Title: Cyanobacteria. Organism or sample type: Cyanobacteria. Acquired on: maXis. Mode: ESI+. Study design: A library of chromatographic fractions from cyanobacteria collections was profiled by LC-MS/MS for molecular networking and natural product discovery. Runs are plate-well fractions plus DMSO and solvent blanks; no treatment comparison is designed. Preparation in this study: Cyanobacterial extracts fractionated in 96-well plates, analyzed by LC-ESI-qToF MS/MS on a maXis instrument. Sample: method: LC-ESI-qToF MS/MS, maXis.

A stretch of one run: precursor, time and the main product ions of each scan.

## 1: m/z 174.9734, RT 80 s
174.974 / 0.057; 158.010 / 0.073; 156.962 / 0.247; 148.007 / 0.057; 147.007 / 0.100; 146.008 / 0.714; 144.041 / 0.061; 138.952 / 0.059; 137.998 / 0.054; 137.002 / 0.406; 134.973 / 0.053; 132.003 / 0.085; 125.011 / 0.234; 117.002 / 0.215; 116.004 / 1.000; 107.000 / 0.526; 98.992 / 0.053; 97.993 / 0.523

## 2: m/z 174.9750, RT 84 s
163.034 / 0.075; 158.008 / 0.059; 156.962 / 0.097; 153.032 / 0.057; 147.007 / 0.164; 146.006 / 0.519; 137.001 / 0.316; 134.987 / 0.065; 125.008 / 0.094; 124.025 / 0.066; 117.003 / 0.132; 116.005 / 1.000; 110.102 / 0.057; 108.998 / 0.059; 107.062 / 0.057; 106.999 / 0.798; 106.881 / 0.059; 97.994 / 0.265

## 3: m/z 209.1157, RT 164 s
209.116 / 1.000; 207.177 / 0.046; 199.082 / 0.037; 191.106 / 0.123; 190.071 / 0.042; 189.097 / 0.036; 182.081 / 0.040; 170.040 / 0.041; 168.983 / 0.037; 165.028 / 0.038; 153.054 / 0.035; 149.058 / 0.037; 147.083 / 0.037; 147.021 / 0.037; 143.054 / 0.035; 143.038 / 0.037; 125.060 / 0.039; 108.016 / 0.035

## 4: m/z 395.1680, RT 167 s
395.168 / 1.000; 393.190 / 0.136; 393.150 / 0.298; 377.157 / 0.189; 361.161 / 0.131; 337.120 / 0.086; 333.168 / 0.104; 319.118 / 0.095; 277.105 / 0.085; 251.094 / 0.107; 233.120 / 0.078; 221.083 / 0.085; 209.115 / 0.660; 197.119 / 0.083; 179.063 / 0.086; 153.053 / 0.085; 147.042 / 0.095; 109.100 / 0.101

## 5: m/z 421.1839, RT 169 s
421.182 / 1.000; 419.165 / 0.293; 405.191 / 0.217; 403.172 / 0.152; 387.183 / 0.199; 376.147 / 0.150; 375.138 / 0.133; 345.167 / 0.146; 289.109 / 0.164; 243.098 / 0.131; 241.114 / 0.129; 225.111 / 0.168; 224.101 / 0.141; 223.096 / 0.326; 219.095 / 0.172; 179.107 / 0.188; 149.062 / 0.160; 123.088 / 0.131

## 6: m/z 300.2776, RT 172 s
300.279 / 1.000; 298.170 / 0.076; 263.161 / 0.095; 238.111 / 0.082; 227.060 / 0.065; 223.097 / 0.088; 220.102 / 0.216; 219.097 / 0.080; 214.078 / 0.066; 193.118 / 0.082; 173.015 / 0.066; 171.123 / 0.142; 169.022 / 0.069; 163.078 / 0.063; 151.074 / 0.078; 142.030 / 0.075; 140.141 / 0.107; 121.072 / 0.068

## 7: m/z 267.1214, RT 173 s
267.122 / 1.000; 265.141 / 0.055; 265.102 / 0.052; 251.127 / 0.092; 250.111 / 0.076; 249.146 / 0.092; 233.117 / 0.178; 223.137 / 0.047; 215.106 / 0.056; 208.069 / 0.045; 207.098 / 0.053; 163.075 / 0.066; 151.076 / 0.085; 147.079 / 0.066; 141.066 / 0.075; 111.042 / 0.077; 109.101 / 0.049; 95.049 / 0.047

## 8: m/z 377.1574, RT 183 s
377.159 / 0.481; 375.210 / 1.000; 374.203 / 0.131; 359.222 / 0.131; 357.201 / 0.141; 333.127 / 0.152; 331.117 / 0.222; 316.115 / 0.175; 305.142 / 0.129; 275.084 / 0.141; 261.114 / 0.202; 239.183 / 0.131; 235.133 / 0.125; 205.084 / 0.240; 165.054 / 0.137; 137.100 / 0.160; 135.082 / 0.124; 110.110 / 0.131

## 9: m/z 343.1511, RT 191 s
343.149 / 0.626; 341.158 / 1.000; 323.194 / 0.305; 309.141 / 0.351; 289.171 / 0.356; 285.180 / 0.305; 265.104 / 0.862; 261.189 / 0.391; 249.189 / 0.362; 240.232 / 0.374; 227.110 / 0.305; 217.110 / 0.328; 193.126 / 0.328; 135.119 / 0.345; 133.107 / 0.322; 131.084 / 0.460; 122.073 / 0.305; 103.052 / 0.299

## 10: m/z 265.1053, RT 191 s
265.105 / 1.000; 263.128 / 0.248; 249.147 / 0.186; 247.130 / 0.164; 229.120 / 0.131; 219.097 / 0.137; 203.108 / 0.224; 197.117 / 0.157; 189.124 / 0.141; 177.028 / 0.109; 137.095 / 0.122; 135.077 / 0.122; 129.087 / 0.122; 129.069 / 0.144; 123.045 / 0.152; 121.062 / 0.109; 119.085 / 0.218; 97.033 / 0.114

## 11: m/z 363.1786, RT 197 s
363.180 / 1.000; 346.172 / 0.147; 345.168 / 0.091; 329.171 / 0.236; 318.142 / 0.127; 317.137 / 0.583; 299.126 / 0.095; 263.128 / 0.116; 261.146 / 0.097; 259.129 / 0.210; 245.115 / 0.482; 219.099 / 0.297; 206.091 / 0.192; 205.083 / 0.952; 199.070 / 0.210; 167.069 / 0.120; 165.052 / 0.571; 153.052 / 0.175

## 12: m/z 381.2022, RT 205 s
381.205 / 1.000; 345.214 / 0.111; 343.116 / 0.168; 315.178 / 0.101; 308.172 / 0.117; 306.138 / 0.178; 305.138 / 0.603; 301.085 / 0.113; 297.206 / 0.154; 261.057 / 0.107; 257.158 / 0.105; 245.110 / 0.109; 225.087 / 0.126; 217.114 / 0.152; 158.998 / 0.109; 137.057 / 0.158; 122.040 / 0.146; 116.071 / 0.099

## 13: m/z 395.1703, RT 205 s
395.168 / 1.000; 393.226 / 0.174; 393.170 / 0.184; 370.158 / 0.134; 357.214 / 0.109; 347.187 / 0.105; 315.174 / 0.103; 263.060 / 0.124; 261.040 / 0.103; 248.134 / 0.115; 236.099 / 0.117; 234.134 / 0.120; 220.139 / 0.109; 210.055 / 0.132; 207.096 / 0.111; 195.100 / 0.113; 153.052 / 0.105; 133.068 / 0.105

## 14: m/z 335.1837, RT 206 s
335.185 / 1.000; 333.204 / 0.202; 317.212 / 0.010; 315.197 / 0.008; 277.182 / 0.010; 259.130 / 0.011; 253.158 / 0.010; 247.161 / 0.012; 236.157 / 0.008; 195.113 / 0.009; 187.114 / 0.008; 177.092 / 0.008; 165.092 / 0.008; 161.097 / 0.009; 147.114 / 0.008; 145.100 / 0.014; 131.086 / 0.011; 119.088 / 0.009

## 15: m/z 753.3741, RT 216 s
749.311 / 0.107; 457.162 / 0.101; 413.184 / 0.110; 390.199 / 0.167; 389.195 / 1.000; 387.162 / 0.120; 385.197 / 0.104; 385.163 / 0.109; 371.147 / 0.104; 348.123 / 0.095; 343.148 / 0.132; 285.140 / 0.097; 231.098 / 0.125; 223.180 / 0.091; 207.097 / 0.115; 201.056 / 0.094; 199.073 / 0.160; 191.071 / 0.141

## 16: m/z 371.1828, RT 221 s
371.184 / 1.000; 369.206 / 0.077; 369.166 / 0.217; 355.190 / 0.085; 354.183 / 0.081; 353.167 / 0.104; 351.127 / 0.073; 330.209 / 0.119; 326.148 / 0.082; 325.140 / 0.396; 299.124 / 0.081; 268.144 / 0.218; 267.134 / 0.363; 244.107 / 0.084; 243.139 / 0.089; 227.140 / 0.095; 161.093 / 0.084; 119.086 / 0.076

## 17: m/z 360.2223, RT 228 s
360.223 / 1.000; 358.206 / 0.597; 357.200 / 0.403; 345.210 / 0.403; 340.206 / 0.395; 319.187 / 0.426; 312.171 / 0.372; 281.168 / 0.450; 271.180 / 0.403; 220.178 / 0.372; 193.140 / 0.388; 170.112 / 0.364; 169.120 / 0.380; 161.101 / 0.465; 151.130 / 0.434; 149.101 / 0.403; 121.103 / 0.372; 117.068 / 0.620

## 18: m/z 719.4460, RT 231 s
717.381 / 0.062; 701.362 / 0.057; 525.250 / 0.056; 437.196 / 0.061; 409.232 / 0.051; 403.163 / 0.053; 379.189 / 0.059; 375.207 / 0.115; 373.225 / 0.110; 373.200 / 0.084; 372.221 / 0.231; 371.221 / 1.000; 370.231 / 0.051; 367.186 / 0.073; 364.137 / 0.052; 359.231 / 0.080; 284.183 / 0.069; 145.119 / 0.058

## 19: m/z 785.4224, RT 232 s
457.285 / 0.068; 453.159 / 0.075; 439.266 / 0.237; 439.233 / 0.075; 439.202 / 0.112; 438.198 / 0.269; 437.195 / 1.000; 431.150 / 0.084; 422.192 / 0.076; 379.208 / 0.069; 378.177 / 0.072; 371.219 / 0.219; 341.169 / 0.079; 333.173 / 0.082; 222.161 / 0.086; 213.115 / 0.069; 133.102 / 0.066; 105.072 / 0.086

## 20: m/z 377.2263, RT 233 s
377.230 / 0.226; 375.263 / 0.086; 375.214 / 1.000; 361.195 / 0.110; 350.972 / 0.099; 339.204 / 0.089; 287.123 / 0.107; 275.071 / 0.087; 244.117 / 0.081; 223.152 / 0.089; 203.104 / 0.086; 175.113 / 0.120; 166.080 / 0.094; 157.105 / 0.092; 151.035 / 0.077; 135.117 / 0.076; 133.102 / 0.076; 117.070 / 0.081

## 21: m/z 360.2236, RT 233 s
360.221 / 0.995; 358.208 / 1.000; 357.199 / 0.301; 345.193 / 0.565; 341.214 / 0.245; 310.117 / 0.227; 285.177 / 0.222; 267.164 / 0.241; 239.185 / 0.222; 235.074 / 0.269; 233.072 / 0.273; 195.118 / 0.370; 165.079 / 0.259; 146.108 / 0.259; 146.067 / 0.245; 136.087 / 0.213; 103.070 / 0.245; 84.999 / 0.208

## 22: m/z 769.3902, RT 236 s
662.386 / 0.024; 511.965 / 0.025; 503.266 / 0.025; 439.203 / 0.101; 438.195 / 0.271; 437.193 / 1.000; 415.228 / 0.025; 405.190 / 0.027; 379.203 / 0.025; 376.206 / 0.025; 375.214 / 0.032; 371.221 / 0.041; 356.191 / 0.035; 355.188 / 0.150; 324.234 / 0.025; 263.099 / 0.028; 181.016 / 0.030; 175.073 / 0.037

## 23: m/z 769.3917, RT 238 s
439.195 / 0.063; 438.196 / 0.543; 437.193 / 1.000; 436.260 / 0.063; 435.205 / 0.063; 427.747 / 0.069; 395.194 / 0.064; 391.215 / 0.077; 356.193 / 0.128; 355.185 / 0.389; 278.182 / 0.059; 263.089 / 0.059; 262.109 / 0.070; 234.908 / 0.061; 207.097 / 0.067; 128.067 / 0.061; 121.064 / 0.061; 99.082 / 0.069

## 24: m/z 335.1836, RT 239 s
335.182 / 1.000; 333.241 / 0.125; 333.203 / 0.313; 315.192 / 0.110; 307.135 / 0.086; 255.172 / 0.474; 249.181 / 0.081; 238.998 / 0.083; 219.140 / 0.112; 197.132 / 0.107; 189.132 / 0.083; 187.154 / 0.083; 165.125 / 0.102; 155.080 / 0.101; 147.119 / 0.091; 135.119 / 0.080; 125.058 / 0.081; 116.064 / 0.080

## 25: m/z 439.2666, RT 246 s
439.266 / 1.000; 437.251 / 0.083; 437.197 / 0.249; 405.315 / 0.066; 399.247 / 0.069; 363.208 / 0.074; 331.138 / 0.075; 327.072 / 0.073; 325.200 / 0.113; 324.188 / 0.110; 303.081 / 0.067; 281.174 / 0.109; 280.159 / 0.168; 279.154 / 0.483; 278.161 / 0.069; 258.132 / 0.067; 235.130 / 0.287; 219.104 / 0.067

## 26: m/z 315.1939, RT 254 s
315.193 / 1.000; 313.148 / 0.028; 310.962 / 0.025; 299.199 / 0.050; 297.181 / 0.163; 296.174 / 0.021; 271.222 / 0.023; 249.148 / 0.021; 239.127 / 0.024; 224.114 / 0.024; 214.002 / 0.024; 211.109 / 0.034; 193.088 / 0.023; 192.104 / 0.023; 191.107 / 0.021; 147.080 / 0.023; 128.067 / 0.024; 119.086 / 0.032

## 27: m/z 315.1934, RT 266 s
315.194 / 0.827; 313.178 / 1.000; 299.196 / 0.059; 297.226 / 0.105; 297.183 / 0.261; 275.196 / 0.102; 268.120 / 0.060; 220.184 / 0.059; 213.173 / 0.057; 212.984 / 0.059; 202.891 / 0.061; 201.165 / 0.070; 197.127 / 0.059; 193.068 / 0.057; 157.104 / 0.064; 145.099 / 0.066; 131.088 / 0.073; 99.084 / 0.057

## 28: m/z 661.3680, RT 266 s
659.362 / 0.101; 360.209 / 0.094; 357.201 / 0.112; 355.221 / 0.242; 354.171 / 0.223; 353.172 / 1.000; 347.155 / 0.093; 335.162 / 0.165; 331.192 / 0.105; 311.144 / 0.110; 297.081 / 0.105; 295.129 / 0.122; 277.118 / 0.100; 266.127 / 0.160; 265.119 / 0.098; 241.190 / 0.089; 225.086 / 0.302; 166.060 / 0.089

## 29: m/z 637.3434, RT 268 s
637.337 / 0.088; 353.166 / 0.071; 347.159 / 0.075; 332.191 / 0.289; 331.189 / 1.000; 329.144 / 0.095; 317.204 / 0.052; 317.124 / 0.054; 313.174 / 0.225; 304.146 / 0.054; 289.111 / 0.069; 286.145 / 0.060; 285.146 / 0.348; 273.153 / 0.088; 245.117 / 0.050; 244.144 / 0.218; 203.103 / 0.137; 171.080 / 0.050

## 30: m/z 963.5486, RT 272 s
579.300 / 0.222; 365.170 / 0.331; 365.129 / 0.161; 353.172 / 0.149; 348.154 / 0.456; 347.152 / 0.893; 335.159 / 0.155; 330.147 / 0.399; 329.142 / 1.000; 307.120 / 0.631; 290.121 / 0.232; 289.111 / 0.887; 276.098 / 0.149; 275.099 / 0.212; 271.097 / 0.143; 266.127 / 0.169; 249.081 / 0.188; 219.064 / 0.151
